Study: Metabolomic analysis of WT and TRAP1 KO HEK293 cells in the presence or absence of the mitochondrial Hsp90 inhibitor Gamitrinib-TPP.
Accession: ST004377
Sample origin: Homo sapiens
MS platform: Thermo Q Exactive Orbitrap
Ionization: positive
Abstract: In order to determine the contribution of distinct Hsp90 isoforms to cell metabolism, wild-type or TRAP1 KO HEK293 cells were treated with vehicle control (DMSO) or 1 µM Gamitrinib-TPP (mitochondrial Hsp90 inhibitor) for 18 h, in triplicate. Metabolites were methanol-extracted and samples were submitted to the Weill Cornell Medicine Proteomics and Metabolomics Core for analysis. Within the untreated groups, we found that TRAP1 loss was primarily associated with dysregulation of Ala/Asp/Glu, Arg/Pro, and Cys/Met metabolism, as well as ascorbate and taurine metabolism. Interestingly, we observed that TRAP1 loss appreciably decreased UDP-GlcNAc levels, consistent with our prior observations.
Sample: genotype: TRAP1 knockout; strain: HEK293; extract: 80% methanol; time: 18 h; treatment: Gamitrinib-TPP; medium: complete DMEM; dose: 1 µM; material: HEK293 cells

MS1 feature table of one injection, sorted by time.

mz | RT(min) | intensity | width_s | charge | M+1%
482.841 | 15.53 | 1.6e4 | 59 | - | -
344.049 | 15.55 | 2.0e4 | 13 | - | -
394.301 | 15.55 | 1.4e4 | 83 | - | -
424.102 | 15.57 | 1.7e5 | 14 | 1 | 15
300.892 | 15.57 | 1.1e5 | 88 | - | -
158.922 | 15.57 | 9.7e4 | 251 | - | -
322.873 | 15.57 | 3.5e4 | 89 | - | -
420.851 | 15.57 | 2.2e4 | 76 | - | -
328.075 | 15.59 | 1.2e5 | 13 | 1 | 11
162.132 | 15.59 | 1.7e4 | 26 | - | -
446.084 | 15.61 | 4.5e4 | 14 | - | -
262.907 | 15.64 | 2.0e5 | 99 | - | -
306.093 | 15.64 | 9.7e4 | 14 | - | -
366.881 | 15.64 | 2.3e4 | 89 | - | -
506.814 | 15.64 | 2.1e4 | 78 | - | -
418.862 | 15.64 | 1.9e4 | 61 | - | -
356.858 | 15.64 | 1.5e4 | 96 | - | -
382.866 | 15.66 | 3.4e4 | 78 | - | -
125.107 | 15.66 | 2.5e4 | 433 | - | -
326.888 | 15.68 | 3.4e4 | 89 | - | -
404.865 | 15.70 | 3.8e4 | 84 | - | -
284.889 | 15.70 | 2.4e4 | 93 | - | -
193.002 | 15.72 | 2.7e4 | 390 | - | -
163.108 | 15.72 | 1.9e4 | 68 | - | -
322.993 | 15.75 | 2.0e4 | 51 | - | -
358.030 | 15.77 | 3.9e4 | 26 | - | -
545.981 | 15.86 | 1.0e5 | 21 | 1 | 11
567.962 | 15.86 | 4.7e4 | 20 | - | -
487.213 | 15.86 | 1.6e4 | 21 | - | -
643.942 | 15.86 | 1.6e4 | 16 | - | -
581.004 | 15.88 | 1.8e4 | 25 | - | -
152.057 | 15.92 | 1.5e4 | 38 | - | -
563.978 | 15.94 | 4.2e4 | 22 | 1 | 25
246.181 | 15.94 | 2.3e4 | 30 | - | -
541.025 | 15.94 | 2.0e4 | 22 | - | -
106.046 | 15.94 | 1.9e4 | 389 | - | -
261.952 | 15.96 | 4.6e4 | 87 | - | -
476.852 | 16.01 | 1.4e4 | 62 | - | -
224.088 | 16.03 | 1.5e4 | 76 | - | -
259.961 | 16.05 | 2.0e4 | 154 | - | -
